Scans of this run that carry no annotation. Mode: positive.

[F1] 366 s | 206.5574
71.953 4
77.040 25
81.034 3
93.000 4
95.051 6
105.034 100
106.038 6
117.002 9
147.984 10
160.992 69
161.996 8
165.069 3
165.994 14
179.003 51
180.005 7
184.006 14
197.013 66
198.015 7
199.019 3
202.016 4

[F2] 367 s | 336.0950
77.040 4
95.050 2
105.034 100
106.038 9
147.984 1
149.061 84
150.064 13
151.067 3
160.992 38
161.996 3
165.994 1
179.002 40
180.006 3
182.995 1
184.005 1
197.013 42
198.015 4
215.024 37
216.028 3
223.029 1
233.034 2
249.045 5
267.055 8
285.066 6
327.056 2

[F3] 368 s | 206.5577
77.041 11
78.046 4
93.005 3
95.050 6
103.055 3
105.035 100
106.038 12
117.002 6
118.983 3
147.985 13
160.992 74
161.995 4
165.995 25
179.003 59
180.008 3
184.005 13
197.013 80
198.018 8
202.015 7

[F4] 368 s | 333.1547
77.040 1
105.034 48
106.038 4
149.061 100
150.064 11
160.992 11
179.003 13
197.013 13
215.024 11
216.027 1
249.045 2
267.055 2
285.066 2

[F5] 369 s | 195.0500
77.041 11
91.055 8
105.034 100
105.071 4
106.037 5
107.049 9
117.001 9
118.981 5
135.045 11
147.982 15
160.992 64
165.996 13
179.003 68
184.005 24

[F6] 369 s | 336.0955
77.040 3
95.050 2
105.034 100
106.038 8
147.984 1
149.061 88
150.064 13
151.066 3
160.992 38
161.995 3
164.985 1
165.994 1
179.003 38
180.005 2
182.995 2
184.004 1
197.013 46
198.016 4
201.006 1
215.024 40
216.028 3
223.029 1
233.033 3
249.045 5
267.056 9
268.059 1
285.067 5
327.055 2

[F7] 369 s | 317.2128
105.034 47
106.038 4
149.060 100
150.064 11

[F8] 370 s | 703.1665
149.061 6
160.993 1
179.004 2
197.013 3
215.024 2
249.045 2
267.055 4
285.066 5
286.069 1
317.216 2
337.106 2
371.085 3
389.048 38
390.052 7
391.047 13
392.046 2
407.059 100
408.062 21
409.057 34
410.060 4
411.056 2
425.075 2
651.269 2
669.283 1
670.282 1

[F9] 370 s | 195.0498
77.040 10
93.004 7
95.050 20
105.034 100
107.050 15
118.982 9
121.064 6
135.045 21
138.069 5
147.986 30
160.991 98
165.994 24
179.002 68
180.007 12
184.006 24

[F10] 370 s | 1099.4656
357.220 1
417.249 1
477.264 1
478.268 1
537.290 1
538.291 1
597.299 1
739.339 1
799.357 1
859.380 1
919.401 2
920.410 1
979.421 5
980.425 3
981.437 1
1039.446 18
1040.448 9
1041.452 3
1042.456 1
1099.466 100

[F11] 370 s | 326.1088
81.071 3
95.086 3
105.034 63
106.039 7
107.084 2
131.083 3
149.061 100
150.064 9
160.993 5
173.015 3
179.003 10
181.036 4
197.013 8
199.048 9
207.047 5
211.094 3
215.022 3
225.065 5
303.077 4

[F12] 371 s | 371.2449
79.056 2
81.072 1
83.087 4
97.102 11
105.034 28
106.037 2
107.087 3
109.100 2
117.070 1
125.096 14
126.099 1
127.113 4
149.060 100
150.064 2
153.092 1
160.993 2
171.102 5
172.106 1
189.112 2
197.014 1
209.050 4
227.061 5
245.071 7
263.081 5
301.097 2
319.110 1
371.245 3

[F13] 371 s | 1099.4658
357.223 1
417.249 1
418.245 1
477.271 1
537.290 1
538.290 1
598.313 1
799.359 1
859.372 1
860.388 1
919.401 2
920.410 1
921.414 1
979.421 5
980.425 3
981.434 1
1039.443 20
1040.444 10
1041.455 3
1042.453 1
1099.466 100

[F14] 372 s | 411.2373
81.069 5
105.035 10
107.084 7
123.080 6
127.114 4
145.099 8
147.117 4
149.061 23
159.118 8
163.073 11
178.993 4
197.012 4
215.029 5
285.066 5
334.097 5
371.086 5
396.228 7
411.236 100

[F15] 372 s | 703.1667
149.061 7
160.992 1
179.003 2
197.013 2
215.025 4
227.129 1
249.044 2
267.055 5
285.065 5
317.213 2
337.105 3
371.082 4
371.246 1
389.048 42
389.230 2
390.051 8
391.046 12
391.207 1
392.049 3
407.059 100
408.063 18
409.056 30
410.062 6
411.054 2
425.073 3
701.433 1

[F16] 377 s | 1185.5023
503.278 1
504.280 1
563.296 1
623.334 1
825.371 1
885.393 1
945.424 1
1005.440 2
1006.435 1
1065.457 5
1066.460 2
1067.472 1
1125.480 17
1126.485 9
1127.486 4
1128.483 1
1185.502 100

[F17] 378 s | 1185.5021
443.262 1
503.280 1
563.304 1
564.313 1
623.336 1
885.393 1
945.420 1
946.415 1
1005.434 2
1006.438 1
1065.459 4
1066.462 3
1067.462 1
1125.370 1
1125.481 18
1126.482 9
1127.486 4
1128.493 1
1185.502 100

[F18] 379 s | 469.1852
98.988 6
107.086 4
109.101 3
123.082 4
143.010 3
149.060 6
157.083 3
187.109 6
213.040 4
233.080 22
256.092 3
259.089 3
261.107 16
267.059 4
315.197 8
371.156 3
389.166 5
407.182 9
455.304 3
467.268 3
467.307 6
469.185 100

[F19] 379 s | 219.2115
77.039 10
79.056 19
81.071 14
91.056 21
93.071 36
95.050 11
95.086 24
105.034 72
105.070 21
107.086 100
109.104 14
119.019 12
119.087 13
121.102 68
122.104 13
135.118 26
147.984 18
149.133 26
160.992 66
162.062 24
163.148 31
179.002 59
184.007 13
187.113 17
188.115 12
197.013 73
197.097 12
215.023 60

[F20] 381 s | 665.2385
335.217 1
337.106 50
338.110 11
339.111 1
351.122 100
352.125 21
353.127 3

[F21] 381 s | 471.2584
121.102 3
123.115 2
149.061 2
163.076 2
163.112 2
197.014 2
209.118 2
213.112 2
232.118 2
233.078 5
243.205 2
245.149 2
261.109 12
262.111 2
265.253 2
313.166 3
351.132 9
369.139 9
387.150 4
405.164 42
406.167 5
407.166 3
423.176 38
424.178 3
446.193 2
469.184 11
469.323 3
471.258 100

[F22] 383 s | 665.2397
335.221 1
337.106 77
338.110 14
339.112 2
351.121 100
352.125 21
353.129 3
663.431 2

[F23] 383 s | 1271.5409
337.104 1
589.314 1
1031.446 1
1032.458 1
1091.476 2
1092.473 1
1093.487 1
1151.500 4
1152.502 2
1153.507 1
1211.516 13
1212.525 9
1213.525 4
1214.535 1
1271.537 100

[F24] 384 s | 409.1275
99.047 3
105.034 6
149.061 11
160.994 2
193.128 2
197.051 2
215.024 3
351.135 2
369.137 5
387.152 10
405.161 14
406.290 2
407.154 3
407.248 6
409.127 100

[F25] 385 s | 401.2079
105.034 29
105.068 4
135.120 9
149.061 41
160.990 8
163.077 5
171.097 4
179.002 10
183.115 5
197.011 5
215.025 7
216.019 4
221.083 4
253.196 4
271.070 9
281.133 5
282.083 4
289.083 6
311.186 6
320.288 4
327.164 4
345.147 42
346.151 7
371.080 4
386.273 4
399.077 7
399.185 5
401.205 100

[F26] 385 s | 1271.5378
649.339 1
709.365 1
1031.462 1
1091.472 1
1092.478 1
1151.497 4
1152.497 3
1153.505 1
1211.516 14
1212.517 9
1213.518 4
1214.531 1
1271.537 100

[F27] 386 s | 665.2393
149.061 1
335.221 1
337.105 72
338.109 15
339.113 2
351.121 100
352.125 22
353.128 4
357.148 2
662.391 1
663.431 99

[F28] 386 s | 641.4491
89.061 4
98.975 5
101.060 100
102.065 20
133.086 18
141.071 4
143.084 4
149.061 7
159.102 4
166.087 4
205.128 4
263.126 4
284.126 3
314.127 4
329.168 5
329.211 4
331.188 25
332.192 4
333.205 5
337.107 39
338.106 4
344.149 4
374.162 5
404.167 5
434.177 5
639.371 9
639.624 5
639.870 4

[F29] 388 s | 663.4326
89.060 1
102.067 2
133.086 2
149.062 1
163.078 1
177.115 1
215.040 1
261.111 1
289.120 4
311.191 1
335.218 2
337.104 45
338.110 10
339.115 1
345.181 58
346.185 26
347.189 5
349.173 1
349.197 1
349.235 1
351.121 55
352.122 9
353.132 2
357.153 2
365.167 1
405.163 1
661.394 3
663.432 100

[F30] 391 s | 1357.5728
169.102 1
337.099 1
495.293 1
675.358 1
676.354 1
796.403 1
1057.475 1
1177.504 2
1178.520 1
1237.532 4
1238.538 2
1239.519 1
1297.427 1
1297.551 13
1298.560 10
1299.558 4
1300.561 1
1357.574 100

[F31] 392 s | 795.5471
795.335 1
795.547 100

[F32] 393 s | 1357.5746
104.107 1
131.088 1
169.104 1
171.118 1
337.110 1
495.290 1
555.311 1
675.357 1
997.447 1
1057.456 1
1117.481 1
1177.527 1
1178.514 1
1237.533 5
1238.540 3
1239.543 1
1297.553 15
1298.559 10
1299.561 5
1300.551 2
1357.576 100

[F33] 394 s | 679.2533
337.105 100
338.108 21
339.111 2
365.137 62
366.140 15
367.142 2

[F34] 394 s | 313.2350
95.084 1
105.034 51
106.037 3
107.087 1
149.060 100
150.064 6
195.117 3
208.087 2
222.102 4
223.112 7
224.115 2
225.127 1
250.136 1
265.158 6
283.169 2
313.235 29

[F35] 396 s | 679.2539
335.219 1
337.105 100
338.108 19
339.111 3
365.136 60
366.140 13
367.141 2

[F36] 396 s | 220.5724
77.040 13
81.033 5
91.055 2
93.003 2
95.051 4
105.034 100
106.037 6
117.001 8
147.983 9
160.991 63
161.995 4
165.994 8
170.997 2
179.002 60
179.973 2
180.007 4
182.973 3
184.004 9
195.946 2
197.012 49
198.016 4
202.014 4
212.983 3
215.023 38
216.025 6
219.017 3

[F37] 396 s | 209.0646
77.039 14
95.049 8
105.034 100
106.038 11
109.064 2
117.001 3
147.984 11
148.087 2
149.060 21
150.064 3
160.990 36
161.997 3
165.993 11
179.002 42
184.003 11
197.012 44
202.014 5

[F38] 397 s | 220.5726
77.040 12
81.035 6
95.052 8
105.034 100
106.037 8
116.999 5
147.983 13
148.989 5
160.991 71
161.994 4
165.993 14
179.002 85
180.004 8
184.005 12
197.013 62
198.013 10
202.015 7
215.022 77
217.037 4
217.076 3

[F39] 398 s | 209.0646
77.039 6
84.962 4
90.908 3
95.049 5
105.034 100
106.038 5
116.995 4
148.087 5
149.060 31
160.990 28
163.031 3
165.993 3
179.003 32
179.971 3
180.006 5
184.004 10
197.010 16
202.016 5

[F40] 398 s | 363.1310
72.046 1
95.049 3
105.012 1
105.034 100
106.038 14
160.991 16
161.997 1
163.075 39
164.077 12
165.021 1
179.003 10
197.012 19
215.023 14
216.022 3
223.022 2
243.060 2
243.097 2
255.053 2
301.042 1
341.072 1
359.079 3

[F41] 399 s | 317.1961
83.049 2
105.034 41
106.038 4
111.045 5
113.061 5
127.076 5
137.060 2
149.060 100
150.063 13
151.067 1
155.071 37
156.072 2
173.081 2
261.134 2

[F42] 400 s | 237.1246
70.983 6
105.033 67
106.037 9
111.012 18
113.028 48
129.024 40
131.038 90
132.042 6
145.017 11
147.033 31
149.049 80
157.054 78
158.060 7
159.034 6
163.029 10
163.074 12
165.043 19
167.059 49
175.064 97
176.067 11
179.000 6
193.074 94
197.013 9
201.080 59
203.061 6
211.086 11
215.023 6
219.090 100

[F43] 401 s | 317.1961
83.052 2
99.044 2
105.034 46
106.038 5
111.044 5
113.060 6
127.075 5
137.060 2
149.060 100
150.063 10
151.068 1
155.071 27
156.074 3
173.082 1
261.132 2
317.196 1

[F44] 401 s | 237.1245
77.039 8
105.034 100
111.012 18
113.028 33
123.080 6
129.022 39
131.038 52
145.017 11
147.033 43
149.048 59
157.054 32
160.991 6
163.028 7
163.076 12
165.042 10
167.058 21
175.064 61
176.066 7
179.003 10
185.070 7
193.074 47
197.012 7
201.080 34
211.087 14
215.022 8
219.091 64
220.092 7
229.075 8

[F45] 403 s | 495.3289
89.060 17
101.095 10
105.033 22
107.071 14
111.045 19
133.086 17
145.121 24
155.070 100
156.075 10
157.085 22
163.075 12
163.132 51
173.081 19
184.072 11
217.106 19
255.159 20
261.131 19
301.110 6
317.196 34
318.195 7
326.197 7
362.129 9
365.144 15
399.112 6
401.169 8
419.178 29
437.186 16
493.311 7

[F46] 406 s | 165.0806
77.040 27
78.043 2
81.034 2
95.050 10
96.053 1
105.034 100
106.037 14
163.075 1

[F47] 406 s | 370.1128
77.039 3
91.054 1
95.049 1
105.034 100
106.037 8
107.040 1
163.005 1
163.075 45
164.079 5
165.021 1
182.974 2
191.009 1
200.983 1
212.986 1
235.005 3
237.006 1
253.016 5
255.017 2
277.036 1
293.033 2
311.057 1
317.010 2
357.040 1
367.142 2
368.145 2

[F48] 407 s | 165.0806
77.039 25
78.043 3
81.034 2
95.050 11
105.034 100
106.037 13
163.075 2

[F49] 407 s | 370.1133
77.040 2
91.055 1
93.070 1
95.050 1
105.034 100
106.037 8
163.075 42
164.079 4
182.971 1
191.002 1
212.984 2
235.006 2
253.016 5
255.018 1
293.034 2
295.034 1
298.997 1
311.060 2
317.008 2
357.036 1
367.138 1
368.145 2

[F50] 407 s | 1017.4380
163.075 2
365.136 2
375.041 2
479.069 2
497.079 3
553.251 5
554.254 2
571.261 1
675.288 100
676.292 38
677.289 13
678.289 3
679.286 2
693.300 6
694.301 2

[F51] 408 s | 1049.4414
163.075 2
365.136 2
585.255 4
586.259 1
603.266 5
604.270 2
707.294 100
708.297 43
709.297 13
710.297 3
711.292 2
725.304 22
726.308 10
727.309 3
728.306 1

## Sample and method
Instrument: maXis
Dose: low
Material: swab
Title: International Space Station Swab Testing - Maxis
Tags: International Space Station, ISS, Swabs, Test
